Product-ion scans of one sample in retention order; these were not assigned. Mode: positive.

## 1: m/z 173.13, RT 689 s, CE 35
mz,intensity
117.23,32
127.22,37
131.23,31
132.19,84
145.26,51
150.08,26
155.08,100
156.26,47
163.55,17
164.44,31

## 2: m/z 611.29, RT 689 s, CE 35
mz,intensity
195.15,18
367.23,12
397.20,33
398.20,64
399.28,88
438.27,15
448.22,22
449.18,68
450.12,100
579.37,40

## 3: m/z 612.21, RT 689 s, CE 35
mz,intensity
397.34,30
398.25,81
399.23,79
400.22,40
438.07,17
449.28,64
450.24,100
451.25,57
579.26,43
580.24,11

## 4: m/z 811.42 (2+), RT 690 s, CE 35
mz,intensity
666.22,12
680.20,55
680.96,20
722.89,15
736.74,100
737.49,34
788.43,17
1066.44,9
1164.61,10
1165.53,15

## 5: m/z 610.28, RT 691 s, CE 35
mz,intensity
195.17,11
366.22,16
368.07,9
369.16,12
397.24,55
398.32,100
437.20,12
448.18,57
449.24,97
578.23,33

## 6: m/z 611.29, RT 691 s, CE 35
mz,intensity
366.33,12
370.29,11
397.27,30
398.22,59
399.21,75
438.20,11
448.24,23
449.20,59
450.15,100
579.25,43

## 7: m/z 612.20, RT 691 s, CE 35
mz,intensity
397.21,39
398.28,46
399.23,75
400.27,24
437.51,16
449.16,56
450.26,100
451.29,35
579.34,17
580.36,17

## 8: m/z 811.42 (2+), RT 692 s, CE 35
mz,intensity
666.25,15
680.41,65
722.79,16
736.80,100
737.45,34
788.49,20
793.59,10
1164.47,8
1165.57,20
1222.58,10

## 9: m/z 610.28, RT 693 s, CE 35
mz,intensity
195.11,13
236.25,7
366.24,13
397.25,54
398.25,100
436.26,8
437.19,13
448.24,58
449.31,91
578.29,32

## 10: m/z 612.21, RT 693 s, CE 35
mz,intensity
397.20,25
398.20,83
399.24,75
400.33,38
438.14,19
449.18,62
450.15,100
451.22,45
579.25,17
580.28,25

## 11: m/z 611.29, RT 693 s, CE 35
mz,intensity
195.11,15
397.22,41
398.24,59
399.22,86
438.19,13
448.19,19
449.21,71
450.17,100
578.80,25
579.41,35

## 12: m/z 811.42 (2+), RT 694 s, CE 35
mz,intensity
666.38,17
680.25,53
680.91,13
722.87,16
736.49,30
737.12,100
788.52,20
793.65,12
1164.56,10
1165.51,16

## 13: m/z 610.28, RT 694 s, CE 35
mz,intensity
195.23,14
365.24,9
366.22,11
369.28,11
397.25,62
398.26,100
437.16,11
448.22,47
449.20,99
578.13,44

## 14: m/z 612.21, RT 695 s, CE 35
mz,intensity
366.27,11
397.16,29
398.21,53
399.22,63
400.21,26
449.24,45
450.17,100
451.21,29
579.18,26
580.34,14

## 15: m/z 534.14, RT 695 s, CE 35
mz,intensity
150.29,3
196.20,100
238.14,9
292.15,4
358.16,40
414.15,7
516.30,3

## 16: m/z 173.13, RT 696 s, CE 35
mz,intensity
99.31,19
117.23,33
127.24,34
130.22,33
131.19,34
132.19,87
145.29,63
155.15,98
156.22,55
163.88,100

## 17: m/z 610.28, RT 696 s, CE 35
mz,intensity
195.10,13
196.19,7
366.23,14
397.20,47
398.22,100
436.11,7
437.15,15
448.27,57
449.27,92
578.25,35

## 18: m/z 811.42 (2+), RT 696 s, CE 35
mz,intensity
666.21,12
680.19,56
680.90,17
722.80,10
736.77,100
737.39,26
788.57,21
1164.48,10
1165.46,19
1222.51,9

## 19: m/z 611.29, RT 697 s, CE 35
mz,intensity
195.19,19
367.29,11
397.21,40
398.23,79
399.20,85
438.12,17
448.19,20
449.18,80
450.25,100
579.27,54

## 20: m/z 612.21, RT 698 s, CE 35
mz,intensity
397.28,27
398.20,46
399.27,72
400.32,14
438.19,13
449.16,44
450.17,100
451.26,32
579.24,25
580.17,17

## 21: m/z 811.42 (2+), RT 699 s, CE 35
mz,intensity
666.23,14
679.85,13
680.50,43
722.73,10
736.89,100
788.33,11
789.05,7
793.56,7
1165.49,14
1222.60,7

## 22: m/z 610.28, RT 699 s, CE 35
mz,intensity
195.15,20
365.23,12
368.21,11
397.22,94
398.26,75
436.20,13
448.20,100
449.29,75
577.18,15
578.21,28

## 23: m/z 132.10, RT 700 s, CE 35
mz,intensity
86.28,100

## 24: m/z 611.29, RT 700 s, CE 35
mz,intensity
195.14,16
196.22,12
397.21,37
398.25,66
399.22,90
438.22,12
448.47,27
449.27,68
450.28,100
579.30,48

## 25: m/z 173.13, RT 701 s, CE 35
mz,intensity
59.39,16
127.25,42
130.57,32
131.39,29
132.28,23
145.15,63
155.18,100
156.19,81
163.56,24
164.32,43

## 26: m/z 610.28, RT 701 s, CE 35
mz,intensity
195.18,18
366.23,12
368.23,11
397.21,70
398.21,100
436.17,13
437.20,13
448.20,81
449.28,99
578.20,37

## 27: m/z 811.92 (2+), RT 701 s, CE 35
mz,intensity
666.97,13
680.15,25
680.82,40
681.44,9
723.53,18
736.73,50
737.44,100
789.02,28
1165.59,9
1166.54,16

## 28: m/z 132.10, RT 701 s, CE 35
mz,intensity
86.26,100

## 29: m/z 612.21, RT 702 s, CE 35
mz,intensity
396.88,16
398.10,69
399.32,70
400.23,28
437.25,13
449.13,55
450.20,100
451.29,40
579.26,19
580.37,17

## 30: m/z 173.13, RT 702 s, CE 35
mz,intensity
117.25,49
128.17,19
130.21,25
131.36,72
132.17,54
145.23,54
150.10,39
155.26,100
156.11,68
164.49,42

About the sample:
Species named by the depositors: Spinacia oleracea
Acquired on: LTQ-FT (Thermo Fisher Scientific)
Sample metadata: tissue: leaf; cultivar: Wasesaradaakari; organism: Spinacia oleracea
Project: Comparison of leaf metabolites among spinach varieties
